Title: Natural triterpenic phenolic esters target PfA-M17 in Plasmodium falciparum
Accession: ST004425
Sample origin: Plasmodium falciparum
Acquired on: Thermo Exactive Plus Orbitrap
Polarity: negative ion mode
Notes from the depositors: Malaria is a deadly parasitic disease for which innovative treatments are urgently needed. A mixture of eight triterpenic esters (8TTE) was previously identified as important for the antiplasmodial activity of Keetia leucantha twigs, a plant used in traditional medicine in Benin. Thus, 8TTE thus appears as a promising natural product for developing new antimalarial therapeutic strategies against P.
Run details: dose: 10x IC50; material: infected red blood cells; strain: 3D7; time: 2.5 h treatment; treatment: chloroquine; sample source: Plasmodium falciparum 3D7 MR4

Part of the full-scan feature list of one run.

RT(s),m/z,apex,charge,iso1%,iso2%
1242,468.342,3.8e5,-,-,-
1242,417.320,3.6e5,-,-,-
1242,377.264,3.5e5,-,-,-
1242,390.263,1.6e6,1,27,-
1242,379.295,8.1e5,1,25,-
1243,357.238,2.0e6,1,19,-
1243,424.341,1.0e6,1,26,15
1243,311.167,9.8e5,1,19,-
1243,388.248,3.9e5,-,-,-
1243,420.293,3.7e5,-,-,-
1243,277.179,3.1e5,-,-,-
1244,742.555,4.3e5,-,-,-
1244,379.258,1.2e6,1,23,-
1244,743.587,9.1e5,1,43,-
1244,439.279,8.2e5,1,25,-
1244,432.311,6.9e5,-,-,-
1244,251.248,3.8e5,-,-,-
1244,269.259,3.3e5,-,-,-
1245,433.307,3.3e6,1,19,-
1245,258.206,1.4e6,1,16,-
1245,477.314,1.0e6,1,26,-
1245,407.267,6.5e5,-,-,-
1245,476.317,5.8e5,-,-,-
1245,598.441,3.6e5,-,-,-
1245,795.618,3.3e5,1,48,-
1245,466.363,8.7e5,1,28,-
1245,353.199,5.8e5,-,-,-
1246,428.347,3.9e5,-,-,-
1246,821.596,3.3e5,-,-,-
1246,424.305,3.1e5,-,-,-
1246,399.321,3.8e6,1,24,-
1246,255.232,3.1e6,1,19,-
1246,334.237,2.5e6,1,22,-
1246,442.334,1.6e6,-,-,-
1246,449.337,4.3e5,-,-,-
1246,309.217,4.0e5,-,-,-
1246,323.269,3.8e5,-,-,-
1246,350.280,3.4e5,-,-,-
1246,497.357,3.2e5,-,-,-
1247,397.305,3.3e6,1,24,-
